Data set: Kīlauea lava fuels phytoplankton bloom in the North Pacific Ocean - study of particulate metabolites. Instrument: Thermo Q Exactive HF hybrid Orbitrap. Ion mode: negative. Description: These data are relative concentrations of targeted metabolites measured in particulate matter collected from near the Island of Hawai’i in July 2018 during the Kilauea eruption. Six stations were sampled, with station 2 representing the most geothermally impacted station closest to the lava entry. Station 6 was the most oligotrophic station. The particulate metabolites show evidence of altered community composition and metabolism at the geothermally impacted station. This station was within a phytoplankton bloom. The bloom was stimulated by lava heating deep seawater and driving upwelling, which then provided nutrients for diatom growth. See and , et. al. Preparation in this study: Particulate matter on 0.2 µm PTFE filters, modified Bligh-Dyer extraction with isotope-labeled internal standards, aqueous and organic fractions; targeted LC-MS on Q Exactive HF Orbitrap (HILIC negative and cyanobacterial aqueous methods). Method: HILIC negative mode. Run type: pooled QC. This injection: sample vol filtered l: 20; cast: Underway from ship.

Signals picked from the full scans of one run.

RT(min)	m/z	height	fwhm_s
10.71	87.9715	3.9e5	10
10.74	70.9449	1.1e6	19
10.74	72.9419	9.2e5	20
10.77	146.8659	6.1e6	52
10.77	144.8688	6.1e6	52
10.77	148.8629	2.1e6	52
10.79	130.8883	6.6e7	60
10.79	128.8912	5.8e7	59
10.79	134.8826	5.0e6	54
10.79	232.9248	1.5e6	4
10.79	126.9027	7.5e5	6
10.80	61.9871	2.3e6	53
10.80	208.9344	1.5e6	13
10.80	110.9250	1.2e6	5
10.80	286.9125	1.1e6	4
10.80	210.9316	6.8e5	6
10.80	215.0327	6.6e5	19
10.80	312.9089	6.5e5	4
10.80	258.9214	6.1e5	4
10.80	174.8387	5.9e5	3
10.80	288.9095	5.0e5	4
10.80	330.9195	4.5e5	3
10.82	96.9687	3.7e6	13
10.82	132.8670	2.9e6	10
10.82	134.8937	2.2e6	6
10.82	98.9658	1.7e6	10
10.82	155.9104	1.1e6	4
10.82	162.8418	5.3e5	5
10.82	164.8391	4.6e5	5
10.82	108.9364	4.3e5	17
10.82	197.8076	4.1e5	5
10.83	74.9926	8.9e5	3
10.83	92.9588	4.7e5	24
10.85	248.9735	2.3e7	225
10.85	80.9157	2.3e6	45
10.85	78.9177	1.9e6	31
10.85	169.8334	6.8e5	11
10.85	167.8361	5.8e5	10
10.91	197.8076	2.4e7	4
10.91	195.8107	1.9e7	4
